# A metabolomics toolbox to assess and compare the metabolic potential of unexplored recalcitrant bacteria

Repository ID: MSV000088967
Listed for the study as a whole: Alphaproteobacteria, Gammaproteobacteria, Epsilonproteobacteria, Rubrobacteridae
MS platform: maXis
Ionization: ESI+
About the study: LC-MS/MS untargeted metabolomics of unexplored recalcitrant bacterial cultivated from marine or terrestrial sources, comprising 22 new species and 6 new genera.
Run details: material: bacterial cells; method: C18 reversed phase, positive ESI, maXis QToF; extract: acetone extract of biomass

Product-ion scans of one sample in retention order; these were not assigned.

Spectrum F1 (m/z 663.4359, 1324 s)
strong (>30%): 663.436
weak (<5%): 226.952 457.363 597.398

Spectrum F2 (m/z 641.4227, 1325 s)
strong (>30%): 641.423
weak (<5%): 226.951 265.962 639.409

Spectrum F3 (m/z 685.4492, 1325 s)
strong (>30%): 685.448
weak (<5%): 226.951 619.410 619.912 683.433

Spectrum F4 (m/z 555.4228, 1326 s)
strong (>30%): 555.422
weak (<5%): 226.951

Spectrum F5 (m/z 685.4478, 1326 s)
strong (>30%): 685.449
weak (<5%): 90.978 226.951 683.435

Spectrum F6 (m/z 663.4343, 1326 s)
strong (>30%): 663.436
weak (<5%): 226.953

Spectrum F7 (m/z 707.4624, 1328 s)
strong (>30%): 707.461
medium (5-30%): 226.951
weak (<5%): 641.420

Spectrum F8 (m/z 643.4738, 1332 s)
strong (>30%): 643.474
medium (5-30%): 265.964 304.974 640.915 641.420 641.922
weak (<5%): 129.987 226.951

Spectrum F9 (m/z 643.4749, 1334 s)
strong (>30%): 643.474
medium (5-30%): 641.420 641.924
weak (<5%): 226.951 265.963 640.919

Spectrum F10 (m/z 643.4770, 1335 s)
strong (>30%): 643.474
medium (5-30%): 265.963 640.917 641.421 641.924

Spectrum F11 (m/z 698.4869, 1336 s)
strong (>30%): 698.487
medium (5-30%): 226.951 629.411
weak (<5%): 90.976 219.060

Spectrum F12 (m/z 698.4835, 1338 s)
strong (>30%): 698.485
medium (5-30%): 90.977 226.951
weak (<5%): 362.928

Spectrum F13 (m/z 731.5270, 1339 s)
strong (>30%): 731.527
medium (5-30%): 226.951 729.475 729.977
weak (<5%): 90.977 698.486 698.988 699.486 728.966

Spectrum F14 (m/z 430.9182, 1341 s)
strong (>30%): 90.977 158.964 226.952
medium (5-30%): 429.319

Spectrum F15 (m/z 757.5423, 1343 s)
strong (>30%): 757.544
medium (5-30%): 90.977 226.951

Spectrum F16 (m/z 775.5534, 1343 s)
strong (>30%): 775.554
weak (<5%): 90.977 226.951 773.505

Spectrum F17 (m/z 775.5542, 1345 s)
strong (>30%): 775.553
weak (<5%): 90.977 226.953

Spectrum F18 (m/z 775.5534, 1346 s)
strong (>30%): 775.553
weak (<5%): 90.977 226.951 265.962 463.251

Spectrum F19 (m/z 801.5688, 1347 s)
strong (>30%): 801.567
medium (5-30%): 226.951
weak (<5%): 90.977 362.925 430.914

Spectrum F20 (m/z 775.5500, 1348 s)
strong (>30%): 775.553
weak (<5%): 90.977 226.952 265.963

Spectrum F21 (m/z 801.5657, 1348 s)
strong (>30%): 801.567
medium (5-30%): 90.977 226.952
weak (<5%): 430.913

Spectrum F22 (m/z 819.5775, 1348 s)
strong (>30%): 819.578
medium (5-30%): 226.952

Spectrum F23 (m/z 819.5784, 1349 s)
strong (>30%): 819.578
weak (<5%): 226.952 265.962

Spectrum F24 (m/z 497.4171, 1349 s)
strong (>30%): 158.964 226.951 497.417
medium (5-30%): 90.977
weak (<5%): 227.954

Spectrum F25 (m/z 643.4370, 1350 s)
strong (>30%): 643.437
medium (5-30%): 129.988 226.952 265.962 611.413 641.427 641.925
weak (<5%): 233.076

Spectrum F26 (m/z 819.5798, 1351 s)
strong (>30%): 819.580
weak (<5%): 226.952 507.277

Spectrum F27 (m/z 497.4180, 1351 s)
strong (>30%): 226.952 497.417
medium (5-30%): 90.976 158.964
weak (<5%): 227.955

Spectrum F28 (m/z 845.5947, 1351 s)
strong (>30%): 845.594
medium (5-30%): 226.951 643.429
weak (<5%): 90.977 233.076 265.963

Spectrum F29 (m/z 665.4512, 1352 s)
strong (>30%): 665.451
medium (5-30%): 90.977 226.951 633.423 663.435
weak (<5%): 633.930 663.936

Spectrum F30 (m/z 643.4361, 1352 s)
strong (>30%): 643.434
medium (5-30%): 129.988 226.951 233.077 265.962 611.411 641.420 641.923
weak (<5%): 304.973
